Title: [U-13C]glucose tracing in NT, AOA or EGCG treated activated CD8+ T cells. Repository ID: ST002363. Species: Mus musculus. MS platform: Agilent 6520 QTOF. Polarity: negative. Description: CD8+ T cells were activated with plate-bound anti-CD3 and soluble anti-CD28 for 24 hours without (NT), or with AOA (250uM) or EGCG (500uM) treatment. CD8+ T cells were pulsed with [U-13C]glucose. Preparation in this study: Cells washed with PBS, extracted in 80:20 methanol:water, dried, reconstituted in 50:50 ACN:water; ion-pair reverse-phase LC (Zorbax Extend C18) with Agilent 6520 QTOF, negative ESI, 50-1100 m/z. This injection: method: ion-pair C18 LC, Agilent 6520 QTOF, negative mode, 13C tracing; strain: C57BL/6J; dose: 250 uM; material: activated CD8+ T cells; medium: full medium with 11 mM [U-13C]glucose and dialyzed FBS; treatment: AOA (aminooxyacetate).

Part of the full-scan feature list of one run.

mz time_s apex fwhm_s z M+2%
359.118 445 1.6e3 2 - -
132.030 445 4.2e3 4 - -
482.128 445 1.7e3 3 - -
306.073 445 2.6e3 11 - -
591.247 445 2.2e3 2 - -
146.045 445 2.2e3 4 - -
193.027 446 4.2e3 3 - -
653.221 446 1.6e3 2 - -
296.057 446 2.1e3 3 - -
560.043 446 1.9e3 4 1 -
463.067 446 1.8e3 4 - -
195.032 446 1.7e3 4 - -
314.117 446 1.6e3 4 - -
354.062 446 2.4e3 4 - -
625.067 446 2.0e3 4 1 -
582.024 446 1.8e3 5 1 -
297.058 446 2.2e3 4 - -
441.080 446 1.6e3 4 - -
642.146 447 4.3e3 3 1 16
598.136 447 2.8e3 2 - -
784.122 447 1.5e3 3 - -
899.212 447 1.5e3 2 1 24
921.193 447 1.5e3 2 1 26
419.023 447 3.9e3 5 - -
357.027 448 1.6e3 4 - -
505.071 448 1.2e3 6 - -
343.075 449 3.4e3 8 1 -
288.084 449 3.3e3 4 - -
197.970 449 2.0e3 12 - -
402.076 449 1.2e3 3 - -
275.987 450 1.3e3 5 - -
494.168 450 3.3e3 7 - -
308.077 451 1.7e3 8 - -
69.069 451 1.4e3 2 - -
467.141 453 4.2e3 8 - -
388.122 454 1.4e3 3 - -
69.069 454 1.3e3 2 - -
391.123 454 3.4e3 7 - -
353.148 454 2.1e3 3 - -
229.090 454 1.3e3 4 - -
399.153 454 2.9e3 3 - -
154.927 455 1.3e3 8 - -
216.926 456 1.6e3 19 - -
346.056 457 2.1e3 7 - -
352.069 457 1.8e3 6 1 -
313.133 458 1.9e3 3 - -
307.113 458 3.3e3 2 - -
315.140 458 1.2e3 3 - -
258.037 460 1.8e3 4 - -
164.956 461 4.0e3 19 - -
343.086 461 1.6e3 6 1 -
102.956 461 1.5e3 17 - -
333.031 462 1.2e3 12 - -
194.945 463 1.3e3 8 - -
132.867 464 1.6e3 28 - -
415.049 464 2.1e3 4 - -
385.062 464 2.5e3 3 1 -
437.033 464 2.1e3 3 - -
316.073 464 1.7e3 4 - -
635.161 464 1.2e3 2 - -
316.071 464 1.7e3 4 - -
392.105 466 1.4e3 4 - -
296.056 466 3.1e3 15 - -
69.069 466 1.2e3 3 - -
382.121 467 1.9e3 2 - -
384.193 468 1.3e3 4 - -
619.302 469 3.8e3 3 1 -
314.122 469 2.0e3 4 - -
445.191 469 4.1e3 3 1 -
287.096 469 4.1e3 4 - -
385.188 469 3.1e3 3 1 -
565.290 469 2.8e3 3 1 -
437.184 469 2.6e3 4 - -
231.063 469 4.6e3 5 - -
489.154 469 1.9e3 5 1 -
427.157 469 1.6e3 4 - -
211.077 469 2.6e3 5 - -
204.970 469 1.6e3 6 - -
334.126 470 2.7e3 2 1 -
967.004 470 2.1e3 14 1 -
233.059 470 1.6e3 5 - -
309.078 470 2.5e3 6 - -
242.096 470 1.5e3 5 - -
391.039 470 1.3e3 6 - -
290.036 473 2.0e3 4 - -
350.155 473 1.5e3 2 - -
222.049 473 3.1e3 3 - -
274.019 473 2.1e3 2 - -
252.038 473 1.8e3 3 - -
212.020 473 1.8e3 3 - -
331.113 474 2.0e3 3 - -
268.054 474 4.5e3 3 1 -
281.069 475 1.3e3 2 - -
213.085 475 4.1e3 3 1 -
204.970 475 1.5e3 7 - -
154.973 476 2.1e3 14 - -
69.069 476 1.3e3 9 - -
131.082 479 1.2e3 3 - -
180.974 480 1.3e3 35 - -
164.956 480 3.4e3 12 - -
102.955 481 1.6e3 14 - -
327.067 482 2.0e3 7 - -
226.980 483 1.3e3 11 - -
180.973 484 1.3e3 4 - -
290.066 484 4.4e3 3 - -
467.137 485 1.8e3 4 1 -
426.127 486 1.4e3 3 - -
426.132 486 1.4e3 3 - -
655.110 487 4.0e3 4 1 -
645.188 487 1.4e3 4 1 31
643.179 487 1.3e3 4 - -
554.125 487 1.2e3 3 1 47
191.019 487 2.3e3 5 1 -
640.166 487 1.3e3 4 - -
637.138 487 4.0e3 4 - -
665.064 487 1.8e3 4 1 60
709.111 487 1.5e3 3 1 -
654.193 488 1.4e3 3 - -
657.116 488 2.0e3 4 1 -
656.190 488 1.3e3 3 - -
638.149 488 2.7e3 4 - -
296.039 488 2.0e3 3 - -
193.026 488 2.1e3 5 - -
306.075 489 1.6e3 6 - -
248.972 490 2.0e3 4 - -
429.089 490 3.7e3 3 1 24
469.043 490 1.6e3 3 - -
239.016 491 4.0e3 2 1 11
458.065 494 2.0e3 3 - -
164.956 495 2.9e3 19 - -
347.104 495 2.8e3 3 1 13
337.074 495 1.3e3 3 1 69
102.955 496 1.4e3 19 - -
132.867 496 1.3e3 15 - -
134.865 497 1.3e3 15 - -
446.055 498 1.7e3 6 - -
458.116 498 1.8e3 4 - -
472.051 498 1.7e3 6 - -
467.035 499 1.6e3 5 - -
116.928 500 2.7e3 23 - -
412.114 500 3.1e3 8 1 26
69.069 500 1.3e3 3 - -
190.928 500 1.5e3 10 - -
180.974 501 1.4e3 10 - -
601.216 501 1.6e3 2 1 29
619.146 504 1.4e3 2 - -
457.134 504 2.9e3 3 - -
618.149 505 3.6e3 4 1 31
572.068 506 1.4e3 7 - -
69.069 506 1.3e3 11 - -
792.091 506 1.2e3 7 1 -
548.080 507 1.2e3 8 - -
770.110 507 1.6e3 6 1 -
547.077 508 1.8e3 8 - -
549.083 508 3.1e3 8 - -
672.133 508 2.2e3 7 - -
432.084 508 1.3e3 5 - -
551.089 508 3.9e3 8 1 -
740.121 508 1.3e3 7 - -
160.841 509 1.3e3 7 - -
180.973 509 1.2e3 8 - -
136.895 511 2.6e3 1 - -
198.894 511 1.9e3 2 - -
260.916 511 2.0e3 3 - -
150.933 511 1.5e3 1 - -
138.897 511 1.5e3 1 - -
346.840 511 1.3e3 1 - -
104.929 511 2.6e3 3 - -
490.783 511 1.5e3 2 - -
488.787 511 1.6e3 2 - -
338.859 511 4.3e3 2 1 -
182.898 511 1.3e3 4 - -
336.861 512 2.2e3 2 - -
248.886 512 1.8e3 4 - -
454.838 512 1.8e3 2 1 70
240.910 512 1.5e3 3 - -
180.899 512 3.1e3 4 - -
452.841 512 1.5e3 2 - -
258.915 512 1.4e3 3 - -
308.905 512 3.7e3 3 - -
310.889 512 1.4e3 3 - -
296.878 512 2.3e3 3 - -
294.880 513 3.1e3 9 - -
420.889 513 3.2e3 2 1 61
372.898 513 1.2e3 4 - -
534.870 513 1.3e3 4 - -
418.889 513 2.4e3 9 - -
408.931 514 1.6e3 8 - -
501.921 514 1.5e3 5 - -
294.949 514 1.2e3 5 - -
388.937 515 3.6e3 6 - -
148.948 515 3.6e3 10 - -
322.941 515 3.5e3 8 - -
387.941 515 3.4e3 6 - -
500.919 515 2.4e3 5 - -
390.929 515 2.1e3 2 - -
276.950 515 1.3e3 2 - -
502.918 515 2.1e3 5 1 31
278.925 515 1.8e3 7 - -
342.944 515 1.8e3 3 - -
392.909 515 1.7e3 4 1 41
115.990 515 1.4e3 7 - -
389.939 515 1.6e3 5 - -
116.986 515 1.4e3 7 - -
392.914 515 1.4e3 2 - -
324.940 515 1.6e3 7 - -
262.929 516 4.0e3 6 - -
210.951 516 2.6e3 11 1 -
341.947 516 1.7e3 7 - -
323.943 516 1.4e3 6 - -
390.926 516 2.0e3 7 - -
263.930 516 1.3e3 4 - -
238.857 516 1.3e3 6 - -
454.927 516 1.6e3 5 - -
957.970 516 2.8e3 11 1 -
264.927 516 2.6e3 6 - -
208.961 517 2.3e3 10 1 -
192.934 517 1.3e3 10 - -
164.944 517 1.5e3 6 - -
956.975 517 1.7e3 12 - -
150.946 517 1.6e3 9 - -
128.878 518 1.8e3 13 - -
294.952 519 1.2e3 6 - -
170.870 519 3.6e3 15 - -
126.880 519 2.7e3 13 - -
160.841 519 4.3e3 13 - -
172.867 519 2.7e3 13 - -
162.838 520 4.5e3 13 - -
164.948 520 1.5e3 4 - -
164.836 520 1.4e3 13 - -
982.991 520 1.3e3 25 - -
238.858 522 2.4e3 11 - -
164.954 522 1.6e3 13 - -
240.855 523 1.5e3 11 - -
196.894 525 2.2e3 13 - -
258.915 526 1.7e3 15 - -
336.859 526 1.8e3 13 - -
240.910 527 3.5e3 14 - -
102.949 527 3.1e3 16 - -
172.830 528 1.4e3 6 - -
170.832 529 1.5e3 6 - -
617.110 530 1.2e3 13 - -
963.413 530 2.2e3 3 - -
552.973 531 3.4e3 104 1 -
619.117 531 1.6e3 12 - -
145.941 533 3.9e3 4 - -
550.086 533 1.7e3 3 - -
335.863 533 1.6e3 3 - -
101.951 533 1.3e3 3 - -
319.889 535 2.4e3 6 - -
180.903 535 1.9e3 4 - -
126.881 535 1.7e3 8 - -
310.872 536 2.2e3 10 - -
164.929 536 4.0e3 10 - -
175.959 536 1.9e3 9 - -
172.867 536 1.5e3 11 - -
166.924 536 1.2e3 10 - -
310.921 536 1.2e3 5 - -
206.973 536 1.5e3 6 - -
564.829 536 1.5e3 4 - -
242.943 537 4.2e3 15 - -
372.901 537 3.5e3 7 - -
450.844 537 2.5e3 6 - -
502.858 537 2.0e3 7 - -
130.966 537 3.0e3 9 - -
294.887 537 1.9e3 6 - -
248.897 537 1.4e3 6 - -
208.918 538 1.4e3 7 - -
226.924 538 2.2e3 14 - -
310.926 539 1.3e3 6 - -
204.968 543 1.5e3 12 - -
653.274 547 2.3e3 3 1 -
576.084 547 2.4e3 35 - -
180.901 548 1.3e3 2 - -
164.936 552 2.1e3 7 - -
204.965 553 1.6e3 7 - -
164.938 555 1.4e3 4 - -
204.962 555 1.5e3 2 - -
196.894 555 1.2e3 3 - -
204.966 557 1.9e3 3 - -
69.069 558 1.2e3 2 - -
164.937 559 1.6e3 2 - -
204.966 561 1.6e3 2 - -
204.966 564 1.4e3 6 - -
164.944 564 1.7e3 2 - -
304.913 565 1.7e3 25 - -
240.910 566 1.9e3 44 - -
164.937 570 1.8e3 3 - -
240.908 572 1.8e3 5 - -
204.963 572 1.9e3 13 - -
164.943 574 1.5e3 2 - -
576.088 577 1.5e3 3 - -
164.945 578 1.6e3 2 - -
164.940 579 1.7e3 3 - -
576.083 580 1.4e3 41 1 -
158.977 581 1.2e3 15 - -
206.972 583 1.3e3 15 - -
178.977 583 1.4e3 9 - -
204.962 585 1.7e3 12 - -
304.913 587 1.5e3 8 - -
206.971 588 1.5e3 2 - -
304.917 590 1.4e3 3 - -
304.911 599 1.3e3 2 - -
304.914 599 1.6e3 16 - -
164.940 602 1.6e3 4 - -
164.939 609 1.5e3 4 - -
256.954 609 1.9e3 22 - -
162.838 611 1.8e3 26 - -
240.910 612 1.4e3 15 - -
304.913 615 1.3e3 8 - -
164.937 616 1.3e3 2 - -
164.941 622 1.3e3 8 - -
204.963 627 1.8e3 44 - -
298.944 629 1.6e3 6 - -
274.960 630 1.8e3 4 - -
164.942 636 1.5e3 4 - -
204.967 641 1.3e3 4 - -
240.911 643 2.0e3 8 - -
345.006 644 1.4e3 3 - -
238.859 647 1.7e3 19 - -
170.870 648 1.2e3 18 - -
304.913 649 1.8e3 23 - -
966.998 650 1.3e3 2 - -
164.945 652 1.8e3 1 - -
